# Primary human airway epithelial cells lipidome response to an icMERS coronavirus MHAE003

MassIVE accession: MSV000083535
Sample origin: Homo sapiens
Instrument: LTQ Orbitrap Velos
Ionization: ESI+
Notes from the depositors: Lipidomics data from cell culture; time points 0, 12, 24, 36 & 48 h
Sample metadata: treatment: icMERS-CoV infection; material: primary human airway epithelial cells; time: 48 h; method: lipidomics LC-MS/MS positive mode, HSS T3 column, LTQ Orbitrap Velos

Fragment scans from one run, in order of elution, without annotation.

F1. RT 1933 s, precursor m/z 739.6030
strong (>30%): 665.7729 679.7032 721.7814 722.5991
medium (5-30%): 417.4720 525.6625 549.7021 627.8032 664.9503 680.8999 681.8429 682.7999 694.9832 703.6509

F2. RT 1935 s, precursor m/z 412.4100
strong (>30%): 356.3891 395.4739
medium (5-30%): 349.4232 355.4016 366.6753 376.4539 393.6768
weak (<5%): 285.7128 310.3829 327.2144 357.1995 368.6601 370.3780 380.6680

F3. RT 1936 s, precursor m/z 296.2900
strong (>30%): 239.2751 240.2903 268.2983 278.3465 279.3055
medium (5-30%): 111.1447 138.1389 139.1626 152.1342 177.9350 221.2747 224.2430 226.2719 260.2944

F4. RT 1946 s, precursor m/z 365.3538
strong (>30%): 123.0780 239.2474 249.3097 305.3747 307.3424 321.3887 348.3893
medium (5-30%): 155.1597 207.2336 235.2752 243.2924 263.3320 267.3322 283.3542

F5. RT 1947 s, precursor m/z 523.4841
strong (>30%): 465.5476 505.4776 506.5811
medium (5-30%): 165.0797 239.1456 449.4903 463.4919 487.5907 507.2402
weak (<5%): 466.7144 476.6545 485.7446 488.7816 491.4396

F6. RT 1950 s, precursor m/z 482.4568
strong (>30%): 437.5089 447.4642 464.5430 465.5106
medium (5-30%): 283.3289 423.4948 426.5091 427.3812 436.6959
weak (<5%): 253.2961 326.4016 370.7513 445.7897 452.5377

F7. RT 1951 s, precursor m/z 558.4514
strong (>30%): 523.5862 540.5679 541.4844
medium (5-30%): 497.4310 498.5155 500.6017 501.8132 502.6660 513.5019 514.6931 515.5352 522.0760 522.9362 539.6351

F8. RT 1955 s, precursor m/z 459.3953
strong (>30%): 403.3948 442.4592
medium (5-30%): 175.1281 291.2821 319.3613 357.2603 400.4881 401.4204 402.4277 415.4328 417.3631 423.5097 431.7061 440.8329

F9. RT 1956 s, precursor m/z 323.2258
strong (>30%): 109.1220 111.1231 123.1609 151.1890 203.2315 211.2251 235.2916 253.3136 295.2787
medium (5-30%): 69.0070 181.1729 217.8900 238.1072 279.2914

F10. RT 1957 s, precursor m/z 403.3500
strong (>30%): 366.4264 384.4142
medium (5-30%): 367.4111 385.4196
weak (<5%): 175.1523 176.1291 230.2549 248.2669 254.2762 258.2842 272.3093 276.3029 304.3576 342.3942

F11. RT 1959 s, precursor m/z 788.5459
strong (>30%): 603.7213 770.8077
medium (5-30%): 184.1345 647.7791 674.6703 675.8894 676.8354 752.8392 754.8638 769.9868 771.7837
weak (<5%): 728.7939 729.8368 753.9437

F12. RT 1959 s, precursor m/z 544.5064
strong (>30%): 488.4172 526.5651
medium (5-30%): 293.3500 406.4509 463.5312 481.4286 485.5376 486.5918 487.5183 489.2501 498.5758 503.1222 508.8376 527.5419

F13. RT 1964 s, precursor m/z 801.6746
strong (>30%): 616.7684 783.7441 801.6802
medium (5-30%): 283.1361 517.5330 519.5502 541.6172 660.6700 689.7286 703.8439 741.6725 742.6875 765.7019 784.6605

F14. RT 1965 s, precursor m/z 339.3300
strong (>30%): 95.1183 97.1327 109.1177 125.1672 135.0960 165.1015 177.1972 193.2325 265.3229 279.2238 283.3532
medium (5-30%): 83.0708 281.3532

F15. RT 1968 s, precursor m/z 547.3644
strong (>30%): 528.6856 529.6262 530.5750
medium (5-30%): 434.5066 435.4942 487.0388 488.8994 489.5807 490.5260 491.4736 501.7673 511.6797 514.7084 516.8830

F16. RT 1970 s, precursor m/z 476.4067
strong (>30%): 364.4072
medium (5-30%): 321.3481 365.3121 420.4599 457.5033 459.4793
weak (<5%): 209.2113 235.2277 413.2565

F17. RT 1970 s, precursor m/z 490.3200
strong (>30%): 377.1878 378.1909 434.2538
medium (5-30%): 322.1277 433.2492 490.3143
weak (<5%): 252.1698 287.1655 321.1246

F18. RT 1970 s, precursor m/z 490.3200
strong (>30%): 434.4115
medium (5-30%): 378.3261 433.4647 473.5222
weak (<5%): 377.3751 435.1305

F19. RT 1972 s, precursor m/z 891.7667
strong (>30%): 607.7425 873.8448
medium (5-30%): 491.4665 607.1095 631.7598 759.7936 804.9285 855.8539 857.8239 874.9009
weak (<5%): 706.9216 708.7803 773.3835 831.8394

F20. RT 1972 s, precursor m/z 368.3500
strong (>30%): 323.3312 340.3580 350.3421 368.3459
medium (5-30%): 95.0858 97.1014 109.1014 111.1170 123.1170 126.0914 145.1012 147.1171 159.1169 322.3472

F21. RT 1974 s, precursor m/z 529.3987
strong (>30%): 511.6194
medium (5-30%): 391.7666 398.7744 466.7270 469.7625 470.5008 471.5658 482.6867 494.7662 495.7386 508.5271 510.7485 512.6707
weak (<5%): 441.7021

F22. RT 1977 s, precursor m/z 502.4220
strong (>30%): 390.4382 484.5502 485.4910
medium (5-30%): 443.4765 446.4779 457.4857 467.4691
weak (<5%): 439.4984 444.5259 445.4311 458.5255 459.4333 466.5696 474.7376

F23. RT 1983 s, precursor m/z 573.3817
strong (>30%): 515.5650 554.6735 555.6821
medium (5-30%): 461.7012 497.6841 513.5320 514.4886 516.6606 517.5838 527.6834 528.6617 537.7133 541.6500 556.5893

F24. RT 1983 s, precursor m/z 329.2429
strong (>30%): 329.2430
medium (5-30%): 298.3106 299.3138
weak (<5%): 97.1012 98.9844 212.2377 280.3004 281.3030

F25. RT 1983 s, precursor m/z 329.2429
strong (>30%): 213.2371 245.2654 251.2431 253.1389 268.3011 273.2664
medium (5-30%): 109.1201 135.1080 165.2095 181.1753 187.2080 189.2339 247.3075 284.3374

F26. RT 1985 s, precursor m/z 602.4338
strong (>30%): 515.5233 584.6779
medium (5-30%): 490.7321 542.8354 543.6898 544.6775 545.8049 546.6393 556.9486 557.7115 583.7491 585.7183
weak (<5%): 526.7653 566.4979

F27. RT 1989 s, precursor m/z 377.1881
strong (>30%): 321.2247
medium (5-30%): 321.9937
weak (<5%): 265.2561

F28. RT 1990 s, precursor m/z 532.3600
strong (>30%): 476.5249 515.5409
medium (5-30%): 361.2848 461.5611 469.4396 472.4112 473.3654 474.4311 475.4127 486.6741 489.5163 496.5048 497.5227 513.5803

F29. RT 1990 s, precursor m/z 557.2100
strong (>30%): 540.0695
medium (5-30%): 183.1377 340.0910 501.4272 538.7168
weak (<5%): 471.3662 472.3553 493.7287 496.5763 498.5434 500.5328 537.9186 540.8604

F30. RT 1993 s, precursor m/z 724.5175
strong (>30%): 210.2175 630.7275
medium (5-30%): 625.7219 626.7373 706.6818
weak (<5%): 196.1931 199.2239 227.2340 255.2784 663.7214 664.7383 666.7551 705.7216 707.7152

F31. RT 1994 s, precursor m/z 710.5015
strong (>30%): 196.2210
medium (5-30%): 195.1514 692.8635
weak (<5%): 197.1123 569.8117 649.8030 650.8251 651.9121 691.9130 693.6636

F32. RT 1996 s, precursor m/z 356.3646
strong (>30%): 203.1875 231.2179 273.3138 301.3344 340.4131
medium (5-30%): 90.1281 115.1468 135.0917 149.0210 175.0811 217.2172 232.2067 245.2756 313.3735

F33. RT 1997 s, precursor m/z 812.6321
strong (>30%): 515.4642 753.7122
medium (5-30%): 208.0595 605.8177 627.7094 671.7656 700.8326 710.5466 714.8699 725.7705 727.4982 769.7080 778.7452 794.7618

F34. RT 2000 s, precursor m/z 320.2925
strong (>30%): 147.1092 170.1093 208.2534 238.2554 260.2600 278.3382 303.3034
medium (5-30%): 133.9714 137.1365 149.1964 178.2068 223.2776 250.3002 274.3195

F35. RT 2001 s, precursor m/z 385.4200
strong (>30%): 189.0910 217.1223
medium (5-30%): 188.0831 270.3155 271.3193
weak (<5%): 95.0858 109.1014 216.1144 323.3330 329.1307 366.3689 367.3431

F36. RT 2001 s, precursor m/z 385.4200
strong (>30%): 217.1793
medium (5-30%): 189.1457 367.4261 385.4249
weak (<5%): 217.9316 301.3773 329.2797 368.4499

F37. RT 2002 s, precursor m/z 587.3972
strong (>30%): 529.5510 569.6379
medium (5-30%): 498.5846 513.5994 515.4630 526.7147 527.5685 528.6904 531.5612 542.5624 543.5781 551.6816 568.6979 570.5554

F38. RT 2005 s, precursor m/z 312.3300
strong (>30%): 95.0000 214.1661 253.2978 257.2689
medium (5-30%): 138.1815 139.1204 167.1800 234.1996 237.0739 269.8837 303.6775

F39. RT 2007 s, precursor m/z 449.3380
strong (>30%): 431.5242
medium (5-30%): 364.4503 389.3836 391.4638 413.4992 419.5110 430.5158 432.4328
weak (<5%): 123.1163 137.1703 347.4205 376.4423 407.4493 433.2975

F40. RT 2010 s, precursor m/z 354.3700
strong (>30%): 103.1357 175.1634 337.4182
medium (5-30%): 298.3595
weak (<5%): 111.1330 123.0821 266.9746 269.2393 272.3191 297.3611 299.2869 327.3162

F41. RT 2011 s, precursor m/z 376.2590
strong (>30%): 302.3278 359.3952
medium (5-30%): 123.1435 164.9316 166.1667 182.0868 194.9575 243.2823 281.3291 291.2516 303.0706 314.8199 317.6681 340.7611

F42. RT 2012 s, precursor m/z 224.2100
strong (>30%): 124.1311 138.1200 152.2009 167.1077
medium (5-30%): 125.1200 153.1819 182.2365 207.2573
weak (<5%): 167.8687 178.2087 208.1682

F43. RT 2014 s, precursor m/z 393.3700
strong (>30%): 376.3929
medium (5-30%): 109.1286 123.1038 136.1497 137.1642 149.1239 151.2001 309.1998 336.3150 337.4062 377.0994
weak (<5%): 249.3143 291.3199 374.4124

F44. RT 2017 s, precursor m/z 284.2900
strong (>30%): 266.3091 267.2823
medium (5-30%): 166.1427 171.1675 202.2276 207.0682 221.2224 223.2768 239.2227 241.2416
weak (<5%): 127.1266 178.0052 180.2076 195.1616

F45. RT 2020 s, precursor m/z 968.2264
strong (>30%): 227.2418 594.3462
medium (5-30%): 340.1219 612.4659 703.7886 951.8073
weak (<5%): 227.9836 704.9061 883.7294 949.5709 950.7161

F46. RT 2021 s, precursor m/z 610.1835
strong (>30%): 355.0700
medium (5-30%): 149.0450 167.0554 221.0842 239.0948 281.0514 285.0097 299.0619 400.9852 415.0366 418.9953
weak (<5%): 225.0430 344.9768 489.0541

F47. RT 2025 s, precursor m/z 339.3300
strong (>30%): 109.1316 137.1677 141.1883 195.1271 197.2354 227.2888 239.2887 283.3489
medium (5-30%): 81.0868 121.1549 138.9949 181.1998 219.2477

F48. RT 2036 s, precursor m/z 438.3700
strong (>30%): 393.4695 421.4700
medium (5-30%): 382.4197 408.7216 410.6766
weak (<5%): 308.1999 383.4236

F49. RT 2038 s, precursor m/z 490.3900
strong (>30%): 473.5266
medium (5-30%): 273.2367 305.3055 455.5023
weak (<5%): 329.3432 434.4351 460.5633 471.6674

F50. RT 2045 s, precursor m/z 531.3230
strong (>30%): 475.3842
medium (5-30%): 419.3096
weak (<5%): 476.3041 513.5803

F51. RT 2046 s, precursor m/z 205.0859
strong (>30%): 135.1770 147.0904 149.0924 188.1976
medium (5-30%): 81.1046 107.1078 107.8435 121.1287 148.0934 159.1581 164.0098 169.1441 194.9339
weak (<5%): 79.0658

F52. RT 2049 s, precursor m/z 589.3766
strong (>30%): 477.5029 526.5879 529.5920 530.5960 531.5587 570.8213 571.5962
medium (5-30%): 504.0026 515.5630 533.4609 544.5596 545.5353 553.6338 572.5926

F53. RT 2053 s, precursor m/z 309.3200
strong (>30%): 81.1170 109.1494 123.1601 137.1321 193.1706
medium (5-30%): 65.0950 71.0414 99.0968 147.1696 152.8773 245.7790 250.1440 267.7717 292.3448

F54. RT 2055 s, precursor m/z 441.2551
strong (>30%): 385.3243
medium (5-30%): 327.3995 339.3353 395.4160 423.4518
weak (<5%): 233.1903 311.2668 315.2810 329.3827 355.3084 367.4365 396.3135 413.4306

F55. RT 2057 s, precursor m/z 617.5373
strong (>30%): 530.4313
medium (5-30%): 140.1436 363.1713
weak (<5%): 95.0856 109.1011 119.1191 123.1176 192.9620 197.8106 207.8714 254.7308 325.0653 492.8652 572.9229

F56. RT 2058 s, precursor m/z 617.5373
strong (>30%): 530.6256 599.5847
medium (5-30%): 475.5736 505.7131 518.6293 532.4150 557.5907 559.6736 561.6791 581.6554 600.5879
weak (<5%): 504.7529 571.7114 572.6427

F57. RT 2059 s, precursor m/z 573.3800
strong (>30%): 517.5416 555.5594
medium (5-30%): 515.5366 531.5802 554.7175 556.4600
weak (<5%): 287.3548 461.5320 475.4807 513.5346 516.4896 528.7277 530.8055 537.5402

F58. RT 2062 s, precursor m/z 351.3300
strong (>30%): 320.3793 321.3857
medium (5-30%): 123.1157 151.1757 165.1195 179.1675 207.2186 211.2215 225.2196 239.2796 253.2642 267.2997 281.3071 295.3336

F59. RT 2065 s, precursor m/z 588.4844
strong (>30%): 530.6004 543.4987 570.6706
medium (5-30%): 475.5510 486.6543 513.7209 525.5909 528.5100 529.6719 531.6183 532.5564 542.6812 569.6166 571.5421

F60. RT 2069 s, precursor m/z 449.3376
strong (>30%): 431.5186
medium (5-30%): 389.4585 391.4195 393.3541 421.4650 432.4121
weak (<5%): 123.1558 229.2464 319.2891 413.5042
